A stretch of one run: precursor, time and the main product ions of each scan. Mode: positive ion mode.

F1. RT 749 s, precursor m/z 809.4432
270.9840[18] | 273.1785[7] | 288.9947[3] | 299.1931[9] | 329.0257[10] | 555.2166[100] | 555.3353[3] | 556.2203[18] | 581.2322[50] | 582.2361[11] | 809.4382[68]

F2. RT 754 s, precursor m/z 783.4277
270.9843[12] | 273.1784[10] | 288.9944[2] | 329.0260[6] | 555.2177[100] | 556.2208[26] | 557.2191[6] | 783.4253[47]

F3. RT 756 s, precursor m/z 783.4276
270.9842[11] | 273.1786[9] | 329.0256[5] | 540.3479[2] | 555.2175[100] | 556.2204[31] | 557.2191[4] | 783.4257[44]

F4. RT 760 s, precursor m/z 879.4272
270.9842[19] | 321.1780[21] | 329.0259[12] | 355.2241[2] | 501.2798[3] | 577.1968[2] | 603.2168[100] | 604.2207[11] | 879.4236[35]

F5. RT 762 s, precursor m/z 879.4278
270.9840[19] | 288.9964[4] | 295.1646[2] | 321.1786[17] | 329.0268[13] | 347.1951[3] | 501.2775[3] | 577.2009[19] | 603.2169[100] | 604.2192[5] | 629.2294[6] | 879.4218[37]

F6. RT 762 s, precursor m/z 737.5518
61.0751[1] | 63.9437[1] | 74.0885[1] | 83.0751[1] | 94.9880[2] | 128.0872[1] | 133.0735[2] | 195.8820[1] | 198.9723[2] | 227.1992[17] | 228.2028[9] | 236.2621[1] | 255.2303[18] | 256.2340[11] | 372.0561[1] | 483.2838[1] | 530.8516[1] | 587.1993[1] | 707.7543[2] | 737.5511[100]

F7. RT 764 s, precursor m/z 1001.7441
50.0597[4] | 57.9868[4] | 98.9860[4] | 307.3442[4] | 344.0921[4] | 416.2172[4] | 489.1709[5] | 532.0693[4] | 590.3039[5] | 617.5756[4] | 699.9243[4] | 701.4738[21] | 754.3799[4] | 986.9479[4] | 1001.7413[100]

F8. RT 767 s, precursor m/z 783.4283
270.9843[10] | 273.1786[9] | 329.0262[5] | 555.2177[100] | 556.2209[13] | 783.4252[51]

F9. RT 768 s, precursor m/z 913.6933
53.8964[3] | 114.0320[3] | 128.0998[3] | 129.8777[3] | 156.1821[4] | 326.9488[4] | 351.8153[4] | 364.9479[4] | 374.0885[4] | 389.1844[4] | 416.1729[4] | 498.3764[4] | 529.4431[3] | 535.7805[3] | 613.4259[35] | 913.6889[100]

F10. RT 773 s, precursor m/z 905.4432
230.9897[2] | 270.9840[25] | 288.9944[3] | 321.1782[11] | 323.0356[2] | 329.0259[19] | 347.1931[20] | 355.2212[3] | 603.2169[100] | 604.2200[12] | 629.2322[47] | 630.2259[5] | 905.4396[38]

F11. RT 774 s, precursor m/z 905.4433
64.9451[2] | 80.9658[2] | 150.9695[2] | 226.9231[2] | 270.9843[27] | 288.9933[4] | 321.1783[13] | 329.0255[20] | 347.1930[19] | 384.0744[3] | 419.7021[2] | 447.2812[2] | 501.2751[4] | 508.0151[2] | 603.2169[100] | 629.2325[44] | 643.0295[2] | 671.8008[2] | 823.8911[2] | 905.4380[47]

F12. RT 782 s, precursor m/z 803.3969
270.9843[26] | 273.1783[11] | 288.9952[4] | 293.1472[16] | 329.0265[16] | 527.1862[10] | 555.2172[100] | 556.2186[7] | 575.1857[87] | 576.1862[6] | 603.2194[7] | 637.5161[3] | 803.3926[84]

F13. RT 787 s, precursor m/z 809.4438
270.9847[21] | 273.1794[10] | 288.9935[3] | 299.1934[12] | 329.0263[9] | 479.2894[2] | 555.2178[100] | 556.2213[10] | 581.2336[79] | 582.2373[9] | 809.4408[77]

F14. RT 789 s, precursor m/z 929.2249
82.0057[4] | 102.8485[5] | 117.9423[6] | 152.8371[5] | 178.8591[4] | 210.7918[5] | 278.1310[5] | 300.0974[5] | 445.8100[5] | 572.7686[5] | 654.6808[5] | 659.0150[5] | 705.6469[5] | 929.2186[100]

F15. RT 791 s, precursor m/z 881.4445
230.9917[2] | 270.9844[35] | 288.9946[6] | 321.1781[16] | 322.1838[3] | 323.1941[20] | 324.1969[4] | 329.0258[20] | 355.2213[2] | 501.2801[3] | 603.2175[100] | 604.2205[30] | 605.2327[79] | 606.2366[23] | 607.2297[2] | 881.4398[64]

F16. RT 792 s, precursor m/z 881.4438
270.9844[31] | 271.9873[2] | 288.9955[5] | 321.1778[15] | 322.1815[4] | 323.1937[17] | 324.1964[3] | 329.0258[20] | 501.2784[2] | 579.2180[6] | 603.2172[100] | 604.2205[31] | 605.2322[75] | 606.2360[23] | 607.2258[3] | 881.4396[62]

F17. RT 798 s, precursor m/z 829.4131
270.9845[12] | 273.1806[5] | 319.1622[11] | 329.0259[13] | 527.1843[3] | 555.2178[100] | 601.2026[14] | 829.4077[31]

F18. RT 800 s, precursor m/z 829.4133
270.9853[12] | 273.1768[3] | 319.1641[14] | 329.0257[13] | 527.1797[3] | 555.2180[100] | 601.2031[16] | 829.4117[29]

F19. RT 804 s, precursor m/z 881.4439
79.9157[3] | 91.9173[5] | 152.1517[3] | 167.1721[3] | 209.0130[4] | 270.9838[31] | 288.9944[5] | 303.1321[3] | 321.1792[17] | 323.1946[15] | 329.0254[20] | 346.9231[3] | 374.2831[3] | 376.6600[4] | 384.3209[4] | 433.8651[3] | 456.2056[4] | 501.2128[4] | 579.2168[14] | 588.5840[4] | 603.2173[100] | 605.2321[67] | 629.2308[4] | 669.8202[3] | 686.9224[3] | 856.0906[3] | 857.0901[4] | 881.4402[80]

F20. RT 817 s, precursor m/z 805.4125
230.9904[2] | 270.9845[23] | 273.1781[12] | 288.9943[3] | 295.1627[12] | 329.0259[13] | 475.2650[2] | 555.2178[100] | 556.2192[10] | 577.2023[97] | 578.2108[7] | 805.4094[79]

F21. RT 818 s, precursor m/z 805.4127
230.9913[3] | 270.9841[23] | 273.1785[11] | 288.9945[3] | 295.1623[14] | 329.0263[14] | 475.2581[2] | 555.2172[100] | 556.2180[5] | 577.2012[100] | 578.2027[7] | 805.4081[92]

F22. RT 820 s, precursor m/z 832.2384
73.0461[4] | 91.0565[16] | 114.0720[4] | 149.0440[18] | 167.0543[37] | 221.0832[16] | 223.0616[5] | 225.0415[31] | 227.0187[7] | 239.0934[67] | 268.9767[9] | 270.9831[4] | 281.0491[11] | 285.0078[30] | 299.0597[100] | 303.0183[13] | 341.0159[4] | 344.9749[20] | 355.0676[98] | 359.0259[56] | 373.0787[14] | 415.0330[15] | 418.9914[14] | 555.2094[7] | 556.2202[9] | 578.1915[4] | 604.2084[4] | 705.9069[2]

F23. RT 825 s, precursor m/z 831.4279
167.0543[2] | 239.0935[3] | 270.9843[22] | 273.1782[9] | 288.9947[3] | 299.0608[5] | 321.1786[13] | 322.1810[2] | 329.0260[13] | 355.0685[6] | 359.0253[2] | 555.2175[100] | 556.2213[21] | 579.2183[3] | 603.2171[53] | 604.2208[13] | 831.4244[56]

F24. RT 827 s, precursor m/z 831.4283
230.9919[2] | 239.0930[3] | 270.9842[23] | 273.1783[10] | 288.9949[4] | 299.0586[3] | 321.1780[12] | 322.1812[2] | 329.0255[13] | 355.0671[5] | 359.0260[2] | 555.2172[100] | 555.3241[3] | 556.2205[23] | 557.2210[3] | 603.2169[59] | 604.2196[17] | 831.4237[62]

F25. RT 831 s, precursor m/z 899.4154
148.9252[5] | 232.9455[4] | 270.9832[9] | 273.1786[4] | 321.1795[5] | 329.0264[5] | 345.0203[7] | 555.2174[64] | 575.0100[2] | 603.2171[45] | 831.4241[100]

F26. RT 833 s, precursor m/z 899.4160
148.9254[3] | 232.9474[3] | 270.9853[8] | 273.1793[4] | 292.9683[3] | 321.1771[7] | 329.0250[3] | 345.0207[8] | 555.2169[64] | 603.2167[42] | 831.4241[100]

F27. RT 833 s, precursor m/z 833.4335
66.0487[2] | 89.0561[2] | 122.8777[1] | 215.2608[2] | 232.2126[2] | 270.9838[11] | 271.9894[4] | 272.9808[7] | 273.1783[8] | 321.1781[8] | 322.1836[4] | 329.0254[4] | 330.0308[3] | 331.0251[5] | 436.1483[2] | 539.7028[2] | 555.2177[16] | 556.2201[38] | 557.2191[64] | 597.2916[1] | 603.2169[7] | 604.2213[25] | 605.2189[50] | 606.2174[2] | 611.0601[1] | 672.9610[2] | 745.6656[2] | 833.4280[100]

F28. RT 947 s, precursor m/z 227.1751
96.0801[2] | 100.1113[2] | 114.0904[3] | 181.1012[1] | 185.0960[1] | 199.1117[1] | 209.1343[1] | 209.1636[15] | 227.1755[100]

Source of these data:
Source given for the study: environmental samples
Mass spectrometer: LTQ Orbitrap Elite
Material: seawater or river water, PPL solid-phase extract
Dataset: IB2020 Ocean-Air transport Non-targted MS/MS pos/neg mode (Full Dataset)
